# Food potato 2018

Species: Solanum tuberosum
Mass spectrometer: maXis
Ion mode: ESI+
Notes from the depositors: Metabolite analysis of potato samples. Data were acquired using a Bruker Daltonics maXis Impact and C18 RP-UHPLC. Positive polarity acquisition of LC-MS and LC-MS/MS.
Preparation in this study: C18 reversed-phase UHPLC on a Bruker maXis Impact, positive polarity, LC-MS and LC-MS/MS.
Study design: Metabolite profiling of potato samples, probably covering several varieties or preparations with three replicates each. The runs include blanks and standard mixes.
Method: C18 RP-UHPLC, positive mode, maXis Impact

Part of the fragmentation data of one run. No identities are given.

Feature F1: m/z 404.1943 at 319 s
93.0669	18
105.0667	100
106.0704	8
111.0411	11
119.0452	25
121.0607	91
122.0645	7
129.0499	13
147.0598	8

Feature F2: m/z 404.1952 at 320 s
85.0251	4
91.0521	4
93.0672	15
105.0668	100
106.0705	6
111.0404	9
119.0449	13
121.0610	85
122.0636	8
129.0510	12
147.0606	6

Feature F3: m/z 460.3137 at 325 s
250.2462	8
262.2452	17
263.2482	4
280.2559	100
281.2585	22

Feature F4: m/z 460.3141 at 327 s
250.2462	8
262.2458	17
280.2552	100
281.2573	15

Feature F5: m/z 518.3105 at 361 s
104.1040	21
124.9952	8
184.0682	100
185.0708	5
518.3102	17

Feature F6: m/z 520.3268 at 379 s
104.1043	16
124.9950	7
184.0685	100
185.0717	4
502.3178	5
520.3264	18

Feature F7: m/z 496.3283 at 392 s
104.1050	24
124.9956	13
184.0692	100
185.0701	8
313.2667	5
478.3234	7
496.3315	18

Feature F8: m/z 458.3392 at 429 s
89.0578	48
121.0622	96
133.0817	26
147.0783	19
165.0872	79
177.1065	11
209.1134	29
247.2001	100
248.2060	16
271.1433	15
291.2274	41
292.2280	11
315.1744	88
316.1803	13
441.3127	11

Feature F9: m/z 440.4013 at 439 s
85.0630	6
102.0887	14
123.1152	8
283.2570	74
284.2618	21
300.2829	28
340.3144	100
341.3206	19
342.3255	7
440.4010	46

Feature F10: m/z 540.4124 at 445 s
123.1156	15
124.1180	7
283.2561	29
284.2608	10
340.3157	100
341.3173	26
366.3302	5
540.4120	29

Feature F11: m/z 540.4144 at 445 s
102.0886	7
123.1139	12
283.2575	26
284.2610	8
340.3152	100
341.3181	27
366.3296	5
540.4149	25

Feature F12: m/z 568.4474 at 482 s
102.0887	7
123.1160	15
311.2898	16
312.2927	4
368.3481	100
369.3493	23
394.3598	5
568.4523	29

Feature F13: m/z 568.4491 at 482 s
102.0899	8
123.1146	12
311.2920	32
312.2942	7
368.3472	100
369.3503	30
370.3513	5
568.4517	34

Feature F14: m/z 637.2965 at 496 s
147.1145	4
337.0199	20
393.0815	31
394.0869	5
469.1087	5
525.1740	32
526.1778	9
581.2359	100
582.2385	35
583.2437	6
637.2980	38

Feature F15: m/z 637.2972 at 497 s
147.1153	9
239.0425	4
337.0198	27
393.0819	36
394.0839	9
469.1144	6
525.1725	33
526.1782	9
581.2349	100
582.2380	30
583.2401	6
637.2974	34

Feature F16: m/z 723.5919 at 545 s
365.1024	3
723.5950	100

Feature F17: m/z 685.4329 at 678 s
441.2075	2
685.4330	100

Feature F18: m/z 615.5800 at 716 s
365.1003	5
615.5786	100
